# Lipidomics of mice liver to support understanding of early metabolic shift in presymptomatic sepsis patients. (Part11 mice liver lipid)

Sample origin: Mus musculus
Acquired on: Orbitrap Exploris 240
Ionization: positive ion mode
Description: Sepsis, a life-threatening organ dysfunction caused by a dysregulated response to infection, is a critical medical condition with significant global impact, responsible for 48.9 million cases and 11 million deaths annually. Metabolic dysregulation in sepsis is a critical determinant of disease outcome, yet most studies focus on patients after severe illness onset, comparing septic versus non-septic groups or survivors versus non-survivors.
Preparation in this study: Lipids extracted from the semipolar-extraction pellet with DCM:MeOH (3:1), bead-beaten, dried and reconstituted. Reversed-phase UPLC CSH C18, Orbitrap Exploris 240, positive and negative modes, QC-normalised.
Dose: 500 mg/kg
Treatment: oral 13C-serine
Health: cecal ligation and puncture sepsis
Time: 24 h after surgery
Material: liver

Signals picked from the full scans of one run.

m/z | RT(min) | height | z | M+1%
779.130 | 13.32 | 6.7e5 | - | -
788.693 | 13.32 | 6.3e5 | - | -
793.697 | 13.32 | 5.3e5 | - | -
782.355 | 13.32 | 5.0e5 | - | -
826.610 | 13.32 | 4.9e5 | - | -
793.475 | 13.32 | 4.5e5 | - | -
827.610 | 13.32 | 4.4e5 | - | -
950.705 | 13.33 | 6.9e5 | - | -
835.614 | 13.33 | 6.8e5 | - | -
803.472 | 13.33 | 6.8e5 | - | -
782.243 | 13.33 | 6.1e5 | - | -
772.458 | 13.33 | 6.0e5 | - | -
794.084 | 13.33 | 5.6e5 | - | -
796.809 | 13.33 | 4.9e5 | - | -
962.716 | 13.33 | 4.8e5 | - | -
813.041 | 13.33 | 4.7e5 | - | -
1184.374 | 13.33 | 4.3e5 | - | -
610.540 | 13.34 | 9.3e5 | - | -
712.588 | 13.34 | 8.0e5 | 1 | 62
808.477 | 13.34 | 5.5e5 | - | -
779.019 | 13.34 | 5.5e5 | - | -
644.597 | 13.34 | 4.8e5 | - | -
605.585 | 13.34 | 4.4e5 | - | -
1311.252 | 13.34 | 3.6e5 | - | -
686.572 | 13.35 | 1.5e6 | 1 | 47
691.528 | 13.35 | 1.3e6 | 1 | 58
846.623 | 13.35 | 9.4e5 | - | -
717.542 | 13.35 | 8.3e5 | - | -
809.816 | 13.35 | 7.0e5 | - | -
774.016 | 13.35 | 6.9e5 | - | -
803.093 | 13.35 | 6.8e5 | - | -
837.618 | 13.35 | 6.5e5 | - | -
707.500 | 13.35 | 6.5e5 | - | -
834.118 | 13.35 | 5.9e5 | - | -
767.677 | 13.35 | 5.7e5 | - | -
817.936 | 13.35 | 5.1e5 | - | -
974.125 | 13.35 | 4.9e5 | - | -
791.584 | 13.35 | 4.7e5 | 3 | 132
962.516 | 13.35 | 4.3e5 | - | -
816.267 | 13.35 | 3.9e5 | - | -
565.567 | 13.36 | 1.3e6 | 1 | 41
806.598 | 13.36 | 1.1e6 | - | -
638.656 | 13.36 | 8.8e5 | 1 | 46
964.300 | 13.36 | 5.3e5 | - | -
814.488 | 13.36 | 5.2e5 | - | -
800.036 | 13.36 | 5.2e5 | - | -
756.228 | 13.36 | 4.4e5 | - | -
1255.189 | 13.36 | 4.2e5 | - | -
877.645 | 13.36 | 4.1e5 | - | -
841.120 | 13.36 | 3.9e5 | - | -
816.157 | 13.36 | 3.7e5 | - | -
824.449 | 13.36 | 3.3e5 | - | -
1239.264 | 13.36 | 2.9e5 | - | -
1028.179 | 13.37 | 7.9e5 | 1 | 99
848.507 | 13.37 | 7.4e5 | - | -
997.543 | 13.37 | 7.4e5 | - | -
985.731 | 13.37 | 6.9e5 | - | -
806.482 | 13.37 | 6.7e5 | - | -
762.563 | 13.37 | 6.3e5 | - | -
824.278 | 13.37 | 6.2e5 | 3 | 100
1227.656 | 13.37 | 6.1e5 | - | -
801.479 | 13.37 | 6.0e5 | - | -
759.449 | 13.37 | 5.5e5 | - | -
785.249 | 13.37 | 5.2e5 | - | -
832.114 | 13.37 | 5.1e5 | - | -
1241.917 | 13.37 | 4.8e5 | - | -
1008.748 | 13.37 | 4.8e5 | - | -
799.924 | 13.37 | 4.7e5 | - | -
1312.252 | 13.37 | 4.2e5 | - | -
777.238 | 13.37 | 4.2e5 | - | -
805.265 | 13.37 | 4.1e5 | - | -
790.138 | 13.37 | 4.0e5 | - | -
803.261 | 13.37 | 3.3e5 | - | -
1213.149 | 13.37 | 2.9e5 | - | -
1031.175 | 13.37 | 2.9e5 | - | -
802.632 | 13.38 | 1.9e6 | 1 | 59
1133.274 | 13.38 | 9.7e5 | - | -
1132.274 | 13.38 | 7.4e5 | - | -
804.930 | 13.38 | 6.6e5 | - | -
1157.182 | 13.38 | 6.5e5 | - | -
1008.950 | 13.38 | 6.4e5 | - | -
1256.189 | 13.38 | 6.2e5 | 1 | 67
769.125 | 13.38 | 5.7e5 | - | -
773.586 | 13.38 | 4.8e5 | - | -
997.340 | 13.38 | 4.8e5 | - | -
1236.262 | 13.38 | 4.2e5 | - | -
825.610 | 13.38 | 3.8e5 | - | -
570.458 | 13.38 | 2.8e5 | - | -
1190.316 | 13.39 | 3.8e6 | 1 | 116
1087.251 | 13.39 | 2.9e6 | 1 | 104
1086.250 | 13.39 | 2.6e6 | - | -
1139.255 | 13.39 | 2.5e6 | 1 | 42
1050.153 | 13.39 | 2.5e6 | - | -
758.222 | 13.39 | 2.0e6 | 1 | 74
1065.132 | 13.39 | 1.6e6 | 1 | 104
748.621 | 13.39 | 1.3e6 | 1 | 34
1027.180 | 13.39 | 7.5e5 | - | -
997.140 | 13.39 | 5.2e5 | - | -
822.639 | 13.39 | 5.1e5 | - | -
788.476 | 13.39 | 5.0e5 | - | -
1238.263 | 13.39 | 4.6e5 | - | -
780.467 | 13.39 | 4.6e5 | - | -
875.645 | 13.39 | 4.1e5 | - | -
1070.218 | 13.39 | 4.1e5 | - | -
853.303 | 13.39 | 3.7e5 | 3 | 87
1020.557 | 13.39 | 3.4e5 | - | -
760.897 | 13.39 | 3.3e5 | 3 | 189
1051.155 | 13.40 | 2.8e6 | 1 | 67
683.501 | 13.40 | 2.4e6 | 1 | 51
1049.156 | 13.40 | 2.0e6 | - | -
804.593 | 13.40 | 1.2e6 | 1 | 47
750.560 | 13.40 | 8.7e5 | - | -
937.126 | 13.40 | 7.4e5 | 1 | 77
780.591 | 13.40 | 7.0e5 | 1 | 76
1200.222 | 13.40 | 5.7e5 | - | -
1032.166 | 13.40 | 5.2e5 | - | -
1020.356 | 13.40 | 4.8e5 | - | -
1031.965 | 13.40 | 4.8e5 | - | -
794.315 | 13.40 | 4.7e5 | - | -
834.289 | 13.40 | 3.9e5 | - | -
809.596 | 13.40 | 3.2e5 | - | -
862.638 | 13.40 | 2.9e5 | 2 | 138
950.505 | 13.40 | 2.8e5 | - | -
690.603 | 13.41 | 1.0e6 | 1 | 49
800.672 | 13.41 | 8.0e5 | - | -
704.618 | 13.41 | 7.4e5 | - | -
1225.246 | 13.41 | 5.5e5 | - | -
801.267 | 13.41 | 5.0e5 | - | -
1020.760 | 13.41 | 4.7e5 | - | -
742.413 | 13.41 | 4.4e5 | - | -
725.974 | 13.41 | 4.2e5 | - | -
872.648 | 13.41 | 3.8e5 | - | -
800.267 | 13.41 | 3.7e5 | - | -
1032.366 | 13.41 | 2.9e5 | - | -
817.193 | 13.42 | 8.4e5 | - | -
953.304 | 13.42 | 8.1e5 | - | -
818.194 | 13.42 | 7.5e5 | - | -
1043.976 | 13.42 | 5.3e5 | - | -
804.487 | 13.42 | 4.1e5 | - | -
872.818 | 13.42 | 3.8e5 | - | -
1150.308 | 13.42 | 3.7e5 | - | -
644.562 | 13.42 | 3.4e5 | - | -
670.223 | 13.42 | 3.2e5 | - | -
665.492 | 13.42 | 3.0e5 | - | -
1034.380 | 13.44 | 1.1e6 | 1 | 99
775.576 | 13.44 | 5.6e5 | - | -
1043.775 | 13.44 | 4.7e5 | - | -
649.517 | 13.44 | 4.5e5 | - | -
833.954 | 13.44 | 4.1e5 | - | -
882.325 | 13.44 | 4.1e5 | - | -
1270.240 | 13.44 | 3.4e5 | - | -
1178.195 | 13.44 | 3.1e5 | - | -
882.491 | 13.44 | 3.0e5 | - | -
685.436 | 13.45 | 9.2e5 | - | -
892.165 | 13.45 | 4.6e5 | 2 | 66
1066.993 | 13.45 | 4.3e5 | - | -
1078.398 | 13.45 | 4.1e5 | - | -
224.128 | 13.45 | 4.1e5 | - | -
767.146 | 13.45 | 4.1e5 | - | -
1066.791 | 13.45 | 4.0e5 | - | -
1067.192 | 13.45 | 3.9e5 | - | -
1329.222 | 13.45 | 3.3e5 | - | -
866.664 | 13.45 | 3.0e5 | - | -
891.998 | 13.45 | 2.9e5 | - | -
1078.600 | 13.46 | 4.1e5 | - | -
848.272 | 13.47 | 2.2e6 | - | -
849.272 | 13.47 | 2.0e6 | - | -
774.636 | 13.47 | 5.8e5 | 1 | 45
1078.801 | 13.47 | 5.6e5 | - | -
852.269 | 13.47 | 4.0e5 | - | -
1090.410 | 13.47 | 4.0e5 | - | -
1344.241 | 13.47 | 3.4e5 | - | -
602.549 | 13.47 | 3.1e5 | - | -
580.567 | 13.48 | 5.3e5 | - | -
368.425 | 13.48 | 4.1e5 | - | -
1101.819 | 13.48 | 3.6e5 | - | -
1328.981 | 13.48 | 3.2e5 | - | -
901.838 | 13.48 | 3.2e5 | - | -
1101.614 | 13.48 | 2.9e5 | - | -
967.212 | 13.49 | 3.6e6 | 1 | 79
1162.283 | 13.49 | 2.4e6 | 1 | 111
1010.251 | 13.49 | 1.7e6 | 1 | 99
1119.223 | 13.49 | 1.6e6 | 1 | 92
1118.222 | 13.49 | 1.3e6 | - | -
1084.344 | 13.49 | 1.1e6 | 1 | 104
1141.200 | 13.49 | 1.0e6 | 1 | 90
877.160 | 13.49 | 8.6e5 | 1 | 81
1155.182 | 13.49 | 7.6e5 | 1 | 93
1175.284 | 13.49 | 6.8e5 | - | -
783.872 | 13.49 | 6.5e5 | - | -
950.201 | 13.49 | 5.9e5 | - | -
1160.263 | 13.49 | 4.7e5 | 1 | 71
1174.284 | 13.49 | 4.7e5 | - | -
1148.253 | 13.49 | 4.4e5 | - | -
1088.343 | 13.49 | 4.0e5 | - | -
1102.017 | 13.49 | 3.9e5 | - | -
1136.639 | 13.49 | 2.9e5 | - | -
350.893 | 13.49 | 2.8e5 | - | -
1176.293 | 13.50 | 1.3e6 | 1 | 81
1140.211 | 13.50 | 7.9e5 | - | -
1113.226 | 13.50 | 4.5e5 | - | -
1025.262 | 13.50 | 3.6e5 | - | -
549.507 | 13.51 | 6.9e5 | - | -
686.442 | 13.51 | 4.6e5 | - | -
850.670 | 13.51 | 3.7e5 | 1 | 70
964.781 | 13.51 | 3.1e5 | - | -
278.893 | 13.51 | 3.1e5 | - | -
1125.031 | 13.51 | 2.9e5 | - | -
1347.237 | 13.51 | 2.9e5 | - | -
862.287 | 13.52 | 2.3e6 | - | -
863.288 | 13.52 | 2.1e6 | 1 | 74
998.291 | 13.52 | 1.6e6 | 1 | 89
624.556 | 13.52 | 1.3e6 | 1 | 41
629.511 | 13.52 | 8.7e5 | 1 | 54
824.652 | 13.52 | 8.3e5 | 1 | 65
950.285 | 13.52 | 6.7e5 | - | -
569.433 | 13.52 | 5.8e5 | - | -
576.535 | 13.52 | 4.5e5 | - | -
1201.174 | 13.52 | 3.1e5 | - | -
817.193 | 13.53 | 3.3e6 | 1 | 75
691.527 | 13.53 | 2.8e6 | 1 | 49
980.332 | 13.53 | 2.6e6 | 1 | 97
945.199 | 13.53 | 2.0e6 | 1 | 85
931.221 | 13.53 | 1.5e6 | 1 | 58
930.219 | 13.53 | 1.5e6 | - | -
707.500 | 13.53 | 1.5e6 | - | -
929.222 | 13.53 | 1.3e6 | - | -
288.922 | 13.53 | 8.6e5 | - | -
1298.342 | 13.53 | 7.4e5 | - | -
1284.277 | 13.53 | 6.7e5 | 1 | 122
1297.344 | 13.53 | 5.4e5 | - | -
475.415 | 13.53 | 3.3e5 | - | -
1102.196 | 13.53 | 3.2e5 | - | -
1340.335 | 13.53 | 3.1e5 | - | -
686.572 | 13.54 | 3.2e6 | 1 | 57
548.504 | 13.54 | 1.8e6 | - | -
1446.158 | 13.54 | 5.2e5 | 1 | 131
1058.255 | 13.55 | 2.1e6 | - | -
712.587 | 13.55 | 1.4e6 | 1 | 52
910.279 | 13.55 | 1.3e6 | 1 | 65
723.532 | 13.55 | 7.6e5 | - | -
1386.192 | 13.55 | 7.2e5 | 1 | 135
1008.361 | 13.57 | 3.9e6 | 1 | 79
1059.256 | 13.57 | 3.1e6 | 1 | 70
889.233 | 13.57 | 2.2e6 | 1 | 70
908.277 | 13.57 | 1.5e6 | - | -
717.544 | 13.57 | 1.3e6 | - | -
993.331 | 13.57 | 1.1e6 | - | -
1087.346 | 13.57 | 7.1e5 | - | -
1208.276 | 13.57 | 5.0e5 | 1 | 97
892.298 | 13.58 | 3.7e6 | 1 | 69
650.572 | 13.58 | 1.6e6 | - | -
693.542 | 13.59 | 1.8e6 | - | -
709.515 | 13.59 | 1.4e6 | - | -
268.978 | 13.60 | 3.2e6 | - | -
1371.363 | 13.60 | 3.0e6 | 1 | 102
688.587 | 13.60 | 2.8e6 | 1 | 59
1370.365 | 13.60 | 2.2e6 | - | -
903.656 | 13.60 | 1.9e6 | - | -
851.640 | 13.60 | 1.9e6 | - | -
225.043 | 13.60 | 1.4e6 | - | -
445.120 | 13.60 | 1.4e6 | - | -
1150.493 | 13.61 | 3.6e6 | - | -
1150.156 | 13.61 | 3.6e6 | - | -
1148.109 | 13.61 | 3.6e6 | - | -
1148.541 | 13.61 | 2.9e6 | - | -
360.029 | 13.61 | 2.5e6 | - | -
1132.303 | 13.61 | 1.9e6 | 1 | 79
1203.481 | 13.61 | 1.8e6 | - | -
287.086 | 13.61 | 1.7e6 | - | -
286.586 | 13.61 | 1.7e6 | - | -
308.025 | 13.61 | 1.7e6 | - | -
429.089 | 13.61 | 1.7e6 | - | -
286.837 | 13.61 | 1.6e6 | - | -
361.026 | 13.61 | 1.5e6 | - | -
227.450 | 13.61 | 1.5e6 | - | -
371.101 | 13.61 | 1.3e6 | - | -
681.484 | 13.61 | 1.2e6 | - | -
287.335 | 13.61 | 1.2e6 | - | -
897.635 | 13.61 | 1.1e6 | - | -
287.077 | 13.62 | 1.3e6 | - | -
1250.283 | 13.63 | 3.0e6 | 1 | 118
980.332 | 13.64 | 2.4e6 | 1 | 67
954.300 | 13.64 | 1.9e6 | - | -
1118.225 | 13.64 | 1.7e6 | - | -
929.270 | 13.64 | 1.5e6 | - | -
817.193 | 13.64 | 1.5e6 | 2 | 85
817.282 | 13.64 | 1.3e6 | - | -
1296.344 | 13.64 | 1.2e6 | 1 | 110
696.239 | 13.64 | 8.4e5 | - | -
998.289 | 13.64 | 7.1e5 | - | -
816.647 | 13.65 | 3.5e6 | 1 | 49
814.284 | 13.65 | 3.4e6 | - | -
607.470 | 13.65 | 3.1e6 | 1 | 43
815.285 | 13.65 | 2.9e6 | - | -
586.541 | 13.65 | 2.7e6 | 1 | 42
1163.283 | 13.65 | 2.3e6 | 1 | 103
1160.002 | 13.65 | 2.3e6 | 1 | 75
953.302 | 13.65 | 1.7e6 | - | -
1155.186 | 13.65 | 1.0e6 | 1 | 82
1299.343 | 13.65 | 9.8e5 | - | -
819.192 | 13.65 | 9.0e5 | - | -
1140.208 | 13.65 | 8.2e5 | - | -
1301.338 | 13.65 | 5.1e5 | - | -
665.461 | 13.65 | 4.3e5 | - | -
551.504 | 13.66 | 2.3e6 | 1 | 33
1177.293 | 13.66 | 1.3e6 | - | -
1180.287 | 13.66 | 6.5e5 | - | -
1086.345 | 13.66 | 5.4e5 | - | -
701.409 | 13.66 | 3.7e5 | - | -
1024.366 | 13.66 | 2.8e5 | - | -
1132.273 | 13.67 | 3.7e6 | 1 | 110
1186.018 | 13.67 | 9.2e5 | 1 | 84
371.240 | 13.67 | 5.0e5 | - | -
678.567 | 13.67 | 4.8e5 | - | -
1085.344 | 13.67 | 3.9e5 | - | -
742.633 | 13.67 | 3.5e5 | - | -
304.300 | 13.67 | 3.1e5 | - | -
714.603 | 13.69 | 1.2e6 | 1 | 53
719.559 | 13.69 | 1.2e6 | 1 | 55
842.663 | 13.69 | 6.1e5 | 1 | 72
735.532 | 13.69 | 4.1e5 | - | -
1442.257 | 13.70 | 2.5e6 | - | -
1326.226 | 13.70 | 5.0e5 | - | -
1443.257 | 13.71 | 3.5e6 | 1 | 105
1212.034 | 13.71 | 3.3e6 | 1 | 92
654.603 | 13.71 | 2.3e6 | 1 | 41
577.519 | 13.71 | 1.7e6 | 1 | 40
595.530 | 13.71 | 1.1e6 | 1 | 54
313.274 | 13.71 | 8.7e5 | - | -
1414.221 | 13.71 | 7.9e5 | 1 | 130
1429.237 | 13.71 | 6.2e5 | 1 | 104
1342.335 | 13.71 | 5.8e5 | - | -
1346.238 | 13.71 | 5.3e5 | - | -
679.482 | 13.71 | 5.2e5 | - | -
1268.255 | 13.71 | 5.1e5 | 1 | 82
1324.308 | 13.71 | 4.0e5 | - | -
747.469 | 13.71 | 3.2e5 | - | -
642.594 | 13.71 | 3.0e5 | - | -
1262.048 | 13.72 | 9.1e5 | 1 | 90
1174.284 | 13.72 | 3.8e5 | - | -
1236.267 | 13.72 | 2.9e5 | - | -
690.603 | 13.73 | 2.9e6 | 1 | 48
950.324 | 13.73 | 2.2e6 | 1 | 77
704.619 | 13.73 | 1.6e6 | 1 | 57
964.338 | 13.73 | 7.2e5 | 1 | 93
979.354 | 13.73 | 6.6e5 | - | -
523.451 | 13.73 | 3.9e5 | - | -
892.678 | 13.73 | 3.7e5 | 1 | 81
526.431 | 13.73 | 3.6e5 | - | -
718.635 | 13.73 | 3.6e5 | - | -
739.552 | 13.73 | 3.5e5 | - | -
341.305 | 13.73 | 3.3e5 | - | -
704.582 | 13.73 | 3.2e5 | - | -
625.237 | 13.73 | 2.9e5 | - | -
1402.301 | 13.73 | 2.8e5 | - | -
1324.173 | 13.74 | 2.2e6 | 1 | 113
1238.050 | 13.74 | 1.3e6 | 1 | 88
1338.189 | 13.74 | 1.0e6 | 1 | 111
688.585 | 13.74 | 9.6e5 | 1 | 63
1288.066 | 13.74 | 7.9e5 | - | -
978.354 | 13.74 | 6.1e5 | - | -
710.518 | 13.74 | 3.7e5 | - | -
936.749 | 13.74 | 2.9e5 | - | -
663.454 | 13.75 | 3.8e6 | - | -
908.278 | 13.75 | 1.2e6 | 1 | 80
693.567 | 13.75 | 1.2e6 | - | -
1208.284 | 13.75 | 9.6e5 | - | -
1210.275 | 13.75 | 7.2e5 | 1 | 64
1206.294 | 13.75 | 4.2e5 | - | -
841.472 | 13.75 | 3.7e5 | - | -
1265.342 | 13.75 | 3.7e5 | 1 | 61
623.501 | 13.75 | 3.1e5 | - | -
866.663 | 13.75 | 2.9e5 | - | -
889.233 | 13.76 | 3.0e6 | 1 | 79
339.289 | 13.76 | 2.3e6 | 1 | 27
931.220 | 13.76 | 1.7e6 | 1 | 47
621.546 | 13.76 | 1.6e6 | 1 | 58
946.200 | 13.76 | 1.4e6 | 1 | 84
929.221 | 13.76 | 1.4e6 | - | -
930.221 | 13.76 | 1.3e6 | - | -
945.199 | 13.76 | 1.2e6 | - | -
1446.159 | 13.76 | 1.2e6 | 1 | 130
711.515 | 13.76 | 1.1e6 | 1 | 42
998.289 | 13.76 | 6.7e5 | - | -
819.191 | 13.76 | 6.5e5 | - | -
701.486 | 13.76 | 6.2e5 | - | -
1179.293 | 13.76 | 5.9e5 | 1 | 65
773.485 | 13.76 | 5.1e5 | - | -
1114.353 | 13.76 | 4.5e5 | - | -
1345.240 | 13.76 | 4.3e5 | - | -
1042.226 | 13.76 | 3.4e5 | 1 | 102
680.619 | 13.77 | 3.8e6 | 1 | 53
1242.177 | 13.77 | 2.9e6 | 1 | 50
603.534 | 13.77 | 2.8e6 | 1 | 46
680.480 | 13.77 | 2.4e6 | - | -
1133.274 | 13.77 | 1.7e6 | - | -
1195.315 | 13.77 | 1.1e6 | - | -
1177.289 | 13.77 | 9.4e5 | - | -
694.634 | 13.77 | 8.7e5 | 1 | 69
